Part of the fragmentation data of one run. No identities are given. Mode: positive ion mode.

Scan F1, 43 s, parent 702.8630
-----
'226.9511': 100
'158.9638': 69
'90.9763': 32
-----

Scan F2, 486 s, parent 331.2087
-----
'331.2086': 100
'330.2422': 16
'331.2424': 5
'331.1384': 3
'330.2004': 1
-----

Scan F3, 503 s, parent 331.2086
-----
'331.2092': 100
'229.1824': 1
-----

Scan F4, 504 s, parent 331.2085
-----
'331.2092': 100
'229.1821': 1
-----

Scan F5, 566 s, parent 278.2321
-----
'260.1292': 100
'233.1310': 84
'232.1329': 79
'218.1172': 78
-----

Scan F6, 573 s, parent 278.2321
-----
'218.1160': 100
'260.1264': 93
'260.1626': 88
'233.1303': 78
'246.1107': 76
'232.1326': 74
'218.0808': 60
-----

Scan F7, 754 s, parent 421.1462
-----
'421.1430': 100
'305.0607': 39
'149.0231': 31
'207.0648': 12
'277.0674': 11
'193.0490': 9
'305.0967': 8
'255.1563': 7
'189.0542': 6
'255.1185': 5
'361.1628': 3
'306.0645': 3
'261.1098': 2
'203.1049': 2
-----

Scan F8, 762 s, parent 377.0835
-----
'377.0808': 100
'299.1650': 16
'149.0234': 16
'345.1713': 15
'303.1599': 15
'243.1019': 14
'285.1487': 14
'193.0499': 13
'257.1175': 13
'287.1270': 12
'245.1182': 11
'119.0855': 11
'149.0599': 10
'359.1871': 10
'225.1275': 10
'231.1389': 10
'135.0809': 9
'147.0805': 9
'151.0760': 9
'149.0963': 9
'107.0853': 9
'157.1016': 9
'173.0964': 9
'161.0961': 9
'159.1169': 9
'271.1693': 9
'317.1774': 8
'133.1019': 8
'259.1347': 8
'143.0864': 8
'257.1530': 8
'285.1131': 8
'239.1434': 8
'95.0855': 8
'281.1526': 8
'229.1220': 8
-----

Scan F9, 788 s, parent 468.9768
-----
'468.9769': 100
'174.0672': 64
'169.0129': 29
'175.0747': 21
'186.0155': 11
'326.9507': 6
'300.9714': 5
'324.0620': 3
'327.0492': 2
'342.0719': 2
'176.0785': 2
-----

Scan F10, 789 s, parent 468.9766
-----
'468.9772': 100
'174.0673': 65
'169.0130': 30
'175.0748': 21
'186.0156': 11
'326.9510': 5
'300.9715': 4
'324.0623': 3
'327.0493': 2
'342.0728': 2
'325.0688': 2
'176.0786': 2
-----

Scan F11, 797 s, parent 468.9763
-----
'468.9768': 100
'174.0672': 54
'169.0128': 22
'175.0750': 17
'186.0155': 10
'300.9708': 6
'326.9511': 5
'324.0622': 3
'327.0491': 2
'342.0731': 2
'301.9747': 2
'209.0432': 2
-----

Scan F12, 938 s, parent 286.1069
-----
'286.1030': 100
'268.0964': 45
'271.1120': 10
'258.0741': 9
'241.1046': 8
-----

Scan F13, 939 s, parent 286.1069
-----
'268.0951': 100
'258.0734': 22
'258.1862': 14
'242.1118': 12
'266.0714': 10
'55.9491': 10
'271.9405': 10
'120.0523': 10
'160.0840': 10
'135.0391': 9
'163.1319': 9
'192.1927': 9
'158.0029': 9
-----

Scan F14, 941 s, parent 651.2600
-----
'337.1233': 100
'336.1202': 67
'338.1259': 65
-----

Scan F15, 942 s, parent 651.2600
-----
'337.1230': 100
'336.1200': 69
'338.1255': 67
'122.0702': 3
-----

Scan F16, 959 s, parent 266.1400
-----
'224.0914': 100
'196.0601': 45
'192.1380': 3
-----

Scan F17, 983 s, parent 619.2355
-----
'149.0230': 100
'255.0837': 68
'341.0650': 43
'193.0489': 31
'189.0542': 25
'385.0903': 25
'293.1016': 22
'547.2115': 22
'503.1510': 21
'307.1165': 21
'353.1562': 19
'405.1509': 18
'619.2346': 18
'387.1386': 18
'249.0744': 15
'267.0851': 13
'207.0641': 10
'489.1736': 10
'157.0831': 9
'138.9998': 8
'237.0724': 7
'295.1169': 7
'309.1331': 7
'269.0622': 7
'203.0699': 6
'431.1291': 6
'391.1722': 5
'225.0728': 5
'247.0960': 5
'185.0593': 4
'289.0683': 4
'403.0999': 4
-----

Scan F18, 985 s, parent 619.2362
-----
'149.0232': 100
'341.0654': 34
'193.0493': 30
'255.0839': 25
'385.0917': 24
'189.0544': 20
'293.1015': 20
'249.0752': 17
'307.1172': 15
'267.0867': 10
'295.1182': 10
'207.0655': 7
'547.2178': 7
'309.1339': 6
'387.1419': 6
'353.1570': 6
'619.2272': 5
'405.1504': 5
'233.0793': 5
'203.0688': 5
'503.1466': 4
'475.1169': 4
'138.9990': 4
'421.1980': 4
'377.1163': 4
'489.1694': 4
'171.0423': 4
'185.0582': 4
'269.0613': 3
'247.0943': 3
'403.0971': 3
'157.0825': 3
'237.0710': 3
-----

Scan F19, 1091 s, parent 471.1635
-----
'149.0231': 100
'341.0651': 33
'193.0493': 32
'217.0856': 28
'261.1118': 10
'471.1638': 8
'359.0758': 7
'385.0913': 7
'199.0750': 6
'69.0696': 5
'150.0263': 4
'342.0684': 4
-----

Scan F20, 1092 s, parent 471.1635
-----
'149.0230': 100
'341.0648': 32
'193.0491': 31
'217.0854': 26
'261.1116': 10
'359.0754': 7
'385.0908': 7
'471.1620': 7
'199.0750': 6
'69.0695': 6
'150.0264': 5
'342.0681': 4
-----

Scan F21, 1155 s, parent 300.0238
-----
'173.1196': 100
'158.0961': 71
'300.0248': 48
'242.0494': 5
'131.0728': 4
-----

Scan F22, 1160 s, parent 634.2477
-----
'415.1377': 100
'163.0387': 34
'221.0441': 34
'149.0229': 19
'189.0540': 15
'217.0851': 8
'221.0795': 6
'307.1182': 5
'89.0596': 5
'249.1125': 5
'247.2058': 4
'235.0975': 3
'69.0698': 3
'275.1270': 3
'73.0648': 3
'513.1754': 3
'145.0855': 3
-----

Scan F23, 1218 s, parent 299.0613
-----
'281.1878': 100
'284.1169': 96
'225.1251': 91
'197.1304': 88
'225.1605': 72
'287.9976': 57
'253.1930': 51
'243.1357': 50
'147.1160': 50
'284.1512': 39
'239.1785': 38
'279.0782': 37
'256.1229': 37
'121.0633': 37
'168.9341': 36
'267.1140': 35
'117.9784': 35
'229.1209': 35
'155.0853': 34
'129.1403': 32
'159.0800': 31
'58.9029': 29
'53.0157': 27
-----

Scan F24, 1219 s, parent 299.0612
-----
'225.1238': 100
'284.1528': 96
'253.1559': 89
'211.1461': 89
'271.2041': 84
'197.1307': 84
'225.1620': 84
'271.1438': 83
'121.0636': 73
'239.1413': 72
'284.1164': 70
'281.1898': 66
'243.1349': 62
'185.1293': 60
'133.0997': 59
'221.1314': 56
'171.1162': 54
'281.1310': 42
'272.2166': 41
'150.0649': 40
'85.0639': 40
'276.3389': 39
'81.0690': 38
'207.1154': 38
'270.1012': 38
'219.8811': 37
'252.2070': 37
'217.8661': 37
'93.0691': 36
'239.1764': 36
'82.8925': 34
'95.0848': 34
'161.0947': 33
'154.9810': 33
'120.0595': 33
-----

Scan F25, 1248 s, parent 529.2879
-----
'493.3122': 100
'335.2184': 77
'461.2858': 9
'303.1919': 7
'215.1418': 7
'391.2811': 7
-----

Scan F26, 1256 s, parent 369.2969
-----
'369.2969': 100
'368.4245': 57
'369.4275': 17
-----

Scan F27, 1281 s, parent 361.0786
-----
'361.0752': 100
'346.0582': 4
'343.0695': 2
'221.1314': 2
'116.0521': 2
'81.0697': 1
'114.8792': 1
'264.1509': 1
'173.0950': 1
'203.1783': 1
'176.0343': 1
'61.9113': 1
-----

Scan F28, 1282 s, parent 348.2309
-----
'348.2312': 100
'337.0028': 1
'53.9589': 1
'170.8369': 1
'169.0531': 1
-----

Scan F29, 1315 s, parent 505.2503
-----
'154.9923': 100
'178.9503': 47
'196.9603': 6
'59.0912': 3
-----

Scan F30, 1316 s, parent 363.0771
-----
'363.0772': 100
'348.0532': 4
'360.0010': 2
'249.1261': 2
'143.1044': 1
'295.0177': 1
'137.1482': 1
'210.9672': 1
'266.1675': 1
'67.0781': 1
'156.0775': 1
-----

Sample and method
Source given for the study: environmental samples
MS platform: Q Exactive
Preparation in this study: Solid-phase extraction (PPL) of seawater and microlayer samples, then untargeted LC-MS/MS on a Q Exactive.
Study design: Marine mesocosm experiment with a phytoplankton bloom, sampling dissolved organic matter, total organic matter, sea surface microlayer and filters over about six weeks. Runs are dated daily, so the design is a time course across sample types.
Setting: seaspray mesocosm
Material: dissolved organic matter
Extract: solid-phase extraction (PPL)
Study: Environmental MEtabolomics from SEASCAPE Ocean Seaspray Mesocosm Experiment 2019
